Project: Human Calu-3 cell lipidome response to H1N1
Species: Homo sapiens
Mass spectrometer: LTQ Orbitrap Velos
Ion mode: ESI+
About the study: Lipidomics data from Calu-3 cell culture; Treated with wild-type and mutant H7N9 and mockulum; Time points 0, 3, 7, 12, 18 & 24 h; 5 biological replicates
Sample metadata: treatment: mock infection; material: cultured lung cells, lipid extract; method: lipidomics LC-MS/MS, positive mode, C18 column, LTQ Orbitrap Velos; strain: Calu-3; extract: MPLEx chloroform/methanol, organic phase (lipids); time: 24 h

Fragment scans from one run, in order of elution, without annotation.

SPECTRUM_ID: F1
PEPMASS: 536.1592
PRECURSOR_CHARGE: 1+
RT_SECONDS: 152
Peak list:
503.1042(39)
435.0065(24)
415.0316(586)
407.7847(31)
359.0241(175)
355.0673(24)
344.9719(196)
341.0143(127)
340.8867(21)
326.9629(77)
299.0581(973)
283.0250(21)
281.0476(1000)
269.9674(20)
267.9655(57)
239.0918(61)
229.9212(28)
227.9218(55)
225.0407(35)
223.0609(102)
221.0813(146)
167.0534(122)
149.0430(664)
147.0638(90)
$$$$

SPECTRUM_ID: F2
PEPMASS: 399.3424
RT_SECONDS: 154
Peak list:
377.3795(27)
326.9790(53)
299.1577(404)
261.1271(47)
255.1934(79)
243.0957(60)
199.0704(1000)
143.0083(113)
129.0532(518)
114.0604(27)
111.0429(653)
109.0396(30)
101.0950(90)
101.0587(271)
98.9833(48)
$$$$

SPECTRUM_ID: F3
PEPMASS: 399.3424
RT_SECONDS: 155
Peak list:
390.8487(20)
382.2633(53)
381.0524(177)
371.0974(30)
364.1332(26)
362.9867(20)
358.7498(27)
357.9848(39)
355.2149(25)
354.3080(39)
338.9559(37)
327.0063(101)
300.9200(47)
299.1404(979)
273.2027(313)
271.0665(23)
269.2054(21)
261.1467(40)
256.0006(37)
255.1263(1000)
199.0363(192)
128.9438(174)
127.0677(30)
111.0710(71)
$$$$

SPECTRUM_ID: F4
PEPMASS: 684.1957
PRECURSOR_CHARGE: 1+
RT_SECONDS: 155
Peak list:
666.9860(58)
505.1600(55)
418.9914(79)
402.9374(47)
400.9807(168)
372.1439(46)
359.0239(1000)
355.0660(280)
341.0142(754)
324.9830(54)
299.0573(173)
297.0531(48)
285.0063(561)
282.8010(48)
281.0473(172)
266.9975(57)
239.0915(183)
225.0401(442)
221.0815(439)
209.0072(66)
167.0529(83)
149.0432(595)
147.0643(73)
114.0890(73)
103.1339(41)
100.8720(38)
99.9251(43)
$$$$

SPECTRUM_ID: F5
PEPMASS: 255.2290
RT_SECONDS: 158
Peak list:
238.1045(69)
237.1010(1000)
227.1743(76)
219.2329(104)
213.9114(20)
213.0017(22)
211.0434(23)
209.1232(173)
199.1463(60)
195.9047(25)
195.0717(505)
185.1080(30)
181.0445(42)
177.1489(54)
169.1143(21)
167.1572(22)
165.1745(42)
143.1203(20)
137.0888(36)
135.0764(34)
125.0364(26)
123.0549(24)
$$$$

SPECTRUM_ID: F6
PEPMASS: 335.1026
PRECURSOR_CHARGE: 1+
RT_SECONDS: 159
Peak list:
335.1020(1000)
289.0964(33)
220.0396(17)
217.0614(50)
189.0668(93)
176.0685(416)
174.0559(13)
160.0408(585)
128.0513(23)
114.0360(54)
91.0533(43)
$$$$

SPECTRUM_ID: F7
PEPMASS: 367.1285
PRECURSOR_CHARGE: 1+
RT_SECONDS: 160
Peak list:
349.1135(20)
335.0733(217)
308.9559(35)
231.9732(70)
208.0104(210)
159.9632(1000)
114.0069(28)
$$$$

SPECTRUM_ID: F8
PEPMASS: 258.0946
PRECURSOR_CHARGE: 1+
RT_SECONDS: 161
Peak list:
240.1574(26)
184.0710(58)
133.0633(31)
124.9985(43)
104.1059(1000)
$$$$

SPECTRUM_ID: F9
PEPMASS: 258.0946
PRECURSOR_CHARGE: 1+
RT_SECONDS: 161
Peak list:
241.2214(49)
240.1614(235)
223.0513(120)
179.0150(64)
133.0845(23)
104.0410(1000)
$$$$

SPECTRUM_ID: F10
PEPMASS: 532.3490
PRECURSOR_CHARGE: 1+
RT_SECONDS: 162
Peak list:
532.3483(53)
487.2906(302)
431.2290(836)
375.1675(1000)
319.1056(34)
$$$$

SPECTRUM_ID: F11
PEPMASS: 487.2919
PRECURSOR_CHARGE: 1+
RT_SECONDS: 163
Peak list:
431.2290(134)
375.1674(1000)
319.1053(191)
$$$$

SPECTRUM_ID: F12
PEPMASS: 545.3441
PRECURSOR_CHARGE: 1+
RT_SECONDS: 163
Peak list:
538.5400(72)
530.0799(77)
528.3565(557)
527.3650(1000)
526.4945(193)
522.8163(78)
518.9933(153)
516.9891(152)
510.2179(67)
504.3388(172)
500.3584(451)
499.2151(207)
492.3826(202)
491.7722(153)
489.1940(256)
485.2461(113)
482.4387(93)
481.2445(118)
468.7361(78)
467.3870(75)
465.3572(91)
463.2062(97)
457.2527(141)
455.2654(119)
440.1788(73)
414.2811(108)
412.8131(76)
409.2473(74)
377.3151(87)
362.9725(156)
335.1857(81)
288.1515(88)
286.1701(136)
227.1012(73)
221.1762(77)
169.0084(83)
$$$$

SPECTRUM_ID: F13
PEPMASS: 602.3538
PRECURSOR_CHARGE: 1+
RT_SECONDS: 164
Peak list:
593.2056(35)
588.2542(41)
585.4945(244)
584.3751(342)
583.3504(101)
579.4940(26)
578.6842(41)
571.8900(38)
570.2880(29)
567.4423(170)
566.4876(117)
557.5442(27)
556.3867(29)
554.9389(52)
539.5476(71)
538.8272(34)
528.1564(29)
521.4225(30)
503.5675(32)
488.2794(38)
487.4061(1000)
479.5548(51)
475.4503(22)
465.4128(36)
454.4430(23)
437.3703(22)
432.4442(23)
431.2946(60)
429.4716(24)
415.3989(77)
414.3634(139)
408.3272(43)
407.3570(233)
355.2729(27)
227.1052(44)
213.1033(33)
$$$$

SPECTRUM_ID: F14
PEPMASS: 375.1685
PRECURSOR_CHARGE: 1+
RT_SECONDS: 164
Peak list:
375.1678(221)
319.1056(894)
263.0438(1000)
$$$$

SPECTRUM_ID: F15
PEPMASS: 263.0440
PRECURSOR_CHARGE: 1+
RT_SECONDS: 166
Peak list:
253.7454(123)
245.1427(1000)
231.1352(147)
221.1598(61)
217.1389(113)
206.0325(88)
204.9637(91)
203.1584(142)
202.0105(78)
185.1634(180)
165.1234(190)
161.1450(198)
139.0161(103)
135.1360(39)
119.0885(94)
116.1576(46)
$$$$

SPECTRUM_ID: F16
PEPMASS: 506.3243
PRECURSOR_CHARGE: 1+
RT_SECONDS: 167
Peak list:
504.3162(27)
489.2976(318)
433.2354(858)
432.2318(268)
431.2224(29)
377.1735(1000)
376.1715(625)
375.1668(147)
321.1111(32)
320.1125(45)
263.0368(27)
202.8387(22)
139.0268(27)
131.9936(21)
$$$$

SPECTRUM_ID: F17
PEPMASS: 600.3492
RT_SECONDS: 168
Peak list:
596.6046(57)
584.2444(110)
583.4130(1000)
579.9024(51)
563.4660(26)
556.6556(146)
544.2335(489)
543.4418(91)
488.3954(44)
487.4710(85)
459.2619(36)
413.2049(45)
405.3698(21)
391.3440(20)
357.1100(53)
354.1473(32)
339.3869(40)
205.2172(20)
157.9111(27)
145.1849(29)
$$$$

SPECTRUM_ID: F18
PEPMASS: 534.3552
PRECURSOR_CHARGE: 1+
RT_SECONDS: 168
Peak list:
534.3566(33)
489.2965(283)
488.2921(28)
433.2350(896)
432.2319(376)
431.2265(65)
393.0727(21)
377.1733(1000)
376.1706(804)
375.1687(158)
320.1069(42)
$$$$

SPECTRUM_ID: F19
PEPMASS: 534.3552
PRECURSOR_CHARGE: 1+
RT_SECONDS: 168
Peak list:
489.3571(1000)
488.3401(151)
433.2231(185)
432.2503(61)
$$$$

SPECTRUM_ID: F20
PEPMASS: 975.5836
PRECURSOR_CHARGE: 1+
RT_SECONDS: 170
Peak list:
489.2981(26)
488.2949(50)
487.2948(27)
433.2362(149)
432.2326(378)
431.2291(283)
377.1739(321)
376.1715(1000)
375.1682(853)
321.1126(23)
320.1090(76)
319.1058(130)
263.0429(20)
$$$$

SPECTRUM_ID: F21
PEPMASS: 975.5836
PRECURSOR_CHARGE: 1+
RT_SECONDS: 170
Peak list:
489.2893(568)
488.2992(1000)
487.3444(624)
433.2176(213)
432.2267(507)
431.2126(356)
377.1430(175)
376.1537(502)
375.1504(502)
321.0672(22)
320.0500(76)
319.1030(117)
263.9725(30)
263.0113(52)
$$$$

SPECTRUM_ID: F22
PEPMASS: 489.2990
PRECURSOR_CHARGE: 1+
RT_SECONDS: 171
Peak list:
433.2377(77)
377.1736(1000)
376.1717(572)
375.1670(88)
359.1267(26)
321.1108(204)
320.1090(237)
319.1029(93)
264.0474(30)
254.2503(21)
$$$$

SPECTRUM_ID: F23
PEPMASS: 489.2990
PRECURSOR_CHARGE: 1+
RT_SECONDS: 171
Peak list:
433.2383(1000)
432.2515(312)
377.1664(104)
376.2531(67)
$$$$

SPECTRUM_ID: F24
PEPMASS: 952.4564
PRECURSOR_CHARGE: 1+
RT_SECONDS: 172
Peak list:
943.3691(139)
937.7010(249)
935.5326(1000)
934.5034(859)
933.7488(581)
921.9098(275)
917.3903(203)
906.4735(111)
897.2323(107)
896.4907(235)
895.3672(95)
890.4425(84)
859.8317(84)
854.8776(97)
843.8346(126)
830.4473(102)
824.4652(103)
818.7931(119)
777.3621(95)
760.5514(111)
751.5198(89)
706.4294(85)
698.5668(103)
693.6492(109)
691.6526(134)
674.3949(168)
651.4753(93)
639.5663(85)
638.3635(127)
605.4224(83)
556.3025(82)
541.6453(82)
504.2919(207)
376.1758(184)
348.1310(96)
309.1956(129)
$$$$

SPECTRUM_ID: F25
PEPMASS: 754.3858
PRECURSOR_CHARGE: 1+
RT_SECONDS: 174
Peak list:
744.0476(67)
742.6765(77)
495.0649(76)
492.5275(79)
430.1816(74)
375.1479(300)
342.2567(82)
338.9259(60)
300.7828(81)
268.1006(529)
223.2146(78)
136.0601(1000)
99.0131(85)
91.9436(60)
$$$$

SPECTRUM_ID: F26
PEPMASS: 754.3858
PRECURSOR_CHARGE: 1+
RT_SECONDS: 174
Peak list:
744.6898(638)
738.7430(124)
737.6268(60)
736.4056(1000)
735.4973(502)
719.4084(117)
717.6772(94)
710.5790(313)
709.8820(230)
698.4382(90)
695.4484(275)
694.2880(111)
692.3821(72)
690.2899(113)
684.4028(125)
664.3051(151)
643.1570(95)
634.3184(134)
626.3228(177)
617.7045(132)
615.7522(164)
612.6324(118)
603.5743(149)
579.4385(86)
566.3649(57)
535.1556(243)
526.2063(65)
516.1378(59)
504.3901(79)
487.2820(64)
441.5386(111)
393.2600(86)
364.2389(179)
363.1267(128)
287.2795(95)
268.1678(290)
$$$$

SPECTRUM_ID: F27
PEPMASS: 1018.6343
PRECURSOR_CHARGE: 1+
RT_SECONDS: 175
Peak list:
1010.1144(300)
1008.4523(93)
1001.4290(685)
1000.4020(1000)
991.5829(174)
986.6337(150)
983.8623(182)
966.0734(76)
963.6461(249)
961.8351(82)
958.0098(279)
922.3989(100)
917.4709(70)
907.4891(162)
870.6415(75)
867.6536(154)
810.2299(142)
802.1345(62)
763.7847(207)
762.7675(104)
725.5570(84)
721.5903(173)
719.3473(64)
685.3879(300)
572.4467(75)
571.1717(147)
569.5383(84)
533.1481(353)
532.5238(67)
527.1907(157)
480.2620(65)
461.3976(94)
403.2702(98)
331.2015(89)
325.3371(110)
303.9479(103)
$$$$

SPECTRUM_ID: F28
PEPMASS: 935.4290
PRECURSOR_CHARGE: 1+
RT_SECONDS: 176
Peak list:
918.2043(35)
917.3016(61)
900.3843(32)
879.4624(32)
750.6344(23)
487.2954(1000)
449.2085(33)
431.2867(405)
393.1559(28)
375.1541(407)
319.0740(74)
263.0129(35)
$$$$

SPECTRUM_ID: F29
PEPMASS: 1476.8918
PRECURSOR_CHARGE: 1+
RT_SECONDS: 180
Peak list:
1467.0862(1000)
1460.2788(310)
1459.5710(524)
1445.2776(193)
1403.8711(120)
1349.1289(223)
1335.8154(142)
1260.8020(484)
1120.5942(135)
1052.5118(143)
1049.3905(334)
1022.9691(158)
1009.4966(428)
990.5315(395)
957.7538(53)
605.6351(409)
571.5991(147)
523.8719(80)
515.9314(168)
$$$$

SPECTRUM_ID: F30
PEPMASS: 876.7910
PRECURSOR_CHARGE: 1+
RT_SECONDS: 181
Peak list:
605.5415(52)
603.5266(467)
579.5231(27)
577.5115(1000)
575.4985(53)
549.4811(36)
339.2850(34)
313.2707(27)
265.2497(189)
247.2387(52)
239.2339(52)
184.0712(29)
149.1304(38)
137.1308(36)
135.1154(71)
123.1155(50)
121.0998(53)
111.1156(26)
109.1000(102)
107.0841(24)
97.1001(76)
95.0845(140)
$$$$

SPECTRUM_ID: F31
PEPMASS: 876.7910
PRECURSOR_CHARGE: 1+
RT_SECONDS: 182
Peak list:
859.9353(199)
859.2698(41)
605.6107(71)
603.5778(377)
579.6418(42)
577.5319(1000)
575.5688(45)
549.6178(32)
$$$$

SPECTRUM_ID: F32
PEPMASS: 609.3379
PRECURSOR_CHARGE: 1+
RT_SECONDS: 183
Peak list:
603.4668(179)
593.5685(53)
592.9670(164)
592.3518(1000)
591.4132(623)
584.9352(39)
577.4628(28)
575.8990(77)
566.1920(67)
565.2921(122)
553.1519(124)
551.3586(264)
547.6240(31)
538.1547(41)
529.4137(128)
519.1218(65)
497.3069(92)
491.4370(76)
488.0872(58)
487.3979(614)
486.3191(83)
485.3126(37)
475.4756(62)
443.0622(56)
442.2912(114)
429.3434(68)
426.1674(53)
423.4472(92)
411.4242(58)
371.2492(33)
353.1209(29)
347.9897(40)
346.3421(60)
338.0971(67)
317.2870(38)
140.1205(70)
$$$$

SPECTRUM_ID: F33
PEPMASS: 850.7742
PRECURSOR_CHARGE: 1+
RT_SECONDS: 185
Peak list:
833.8224(214)
832.4862(44)
752.6848(59)
667.7000(33)
665.6075(94)
605.6709(53)
579.6237(185)
578.4445(43)
577.5596(1000)
576.4528(44)
551.4985(648)
550.8595(76)
549.5281(89)
523.5374(33)
$$$$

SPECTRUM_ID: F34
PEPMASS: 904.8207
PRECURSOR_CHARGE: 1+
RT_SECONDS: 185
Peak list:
633.5760(33)
631.5582(262)
607.5522(29)
605.5424(1000)
604.5289(106)
603.5274(394)
579.5239(25)
577.5112(379)
375.1467(29)
339.2852(29)
293.2813(50)
267.2662(23)
265.2492(198)
247.2398(69)
239.2336(34)
184.0707(61)
149.1309(47)
137.1304(30)
135.1152(69)
123.1156(89)
121.0998(95)
111.1158(43)
109.1001(127)
107.0844(24)
97.1001(122)
95.0845(191)
93.0685(21)
$$$$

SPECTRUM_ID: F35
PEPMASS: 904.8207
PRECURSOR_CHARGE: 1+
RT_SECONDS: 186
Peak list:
887.8425(206)
886.8127(43)
638.2623(36)
631.6504(235)
607.5684(32)
605.5768(1000)
604.5156(95)
603.5470(415)
579.6539(24)
577.6302(381)
549.6632(26)
$$$$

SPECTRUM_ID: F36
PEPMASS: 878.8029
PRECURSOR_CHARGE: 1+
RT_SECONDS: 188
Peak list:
870.2400(50)
862.7115(71)
861.8046(483)
860.5824(111)
848.7703(49)
846.2159(53)
844.1460(33)
843.4346(132)
830.4812(56)
819.7678(267)
818.6342(51)
793.3805(40)
791.8761(39)
758.9503(35)
748.5924(35)
699.1711(37)
648.1454(43)
647.1192(55)
623.5458(43)
607.5606(48)
605.7217(454)
604.6247(109)
603.6238(44)
599.8885(64)
597.6486(147)
591.7148(48)
579.6394(1000)
578.5797(410)
577.6310(674)
551.6306(119)
549.5558(38)
516.4479(46)
493.4779(38)
473.2450(35)
397.2782(44)
354.1960(49)
$$$$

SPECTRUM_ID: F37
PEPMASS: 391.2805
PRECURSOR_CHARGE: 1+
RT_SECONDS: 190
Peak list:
391.2751(303)
373.1951(292)
359.1859(111)
355.3170(101)
346.7174(68)
343.1446(32)
333.2036(43)
325.8963(83)
325.0515(42)
323.1062(53)
321.2124(54)
320.3894(51)
309.0608(1000)
279.2315(40)
270.9611(146)
269.8930(73)
269.1621(183)
267.1993(52)
263.2120(121)
246.8422(25)
244.0776(109)
240.9913(219)
226.9873(630)
202.0427(56)
176.9765(49)
$$$$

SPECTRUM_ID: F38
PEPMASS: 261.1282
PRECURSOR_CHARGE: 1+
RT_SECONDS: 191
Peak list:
243.1711(1000)
229.1567(267)
228.2166(39)
195.0457(303)
189.1091(52)
172.0864(51)
170.9928(76)
161.1028(222)
140.0575(141)
139.0223(51)
128.9059(315)
113.0574(110)
$$$$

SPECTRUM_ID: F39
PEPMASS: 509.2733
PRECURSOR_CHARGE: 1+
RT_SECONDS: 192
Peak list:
509.2741(1000)
491.2083(19)
477.3375(16)
453.2135(242)
443.1665(12)
426.9809(209)
397.0671(7)
390.8532(6)
389.1503(6)
381.1233(5)
375.1355(14)
361.0897(26)
353.2185(6)
346.0253(7)
345.0454(137)
337.0922(7)
225.0913(9)
$$$$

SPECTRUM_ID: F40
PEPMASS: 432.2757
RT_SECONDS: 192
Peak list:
268.9952(187)
186.9931(1000)
104.9912(523)
98.9832(21)
$$$$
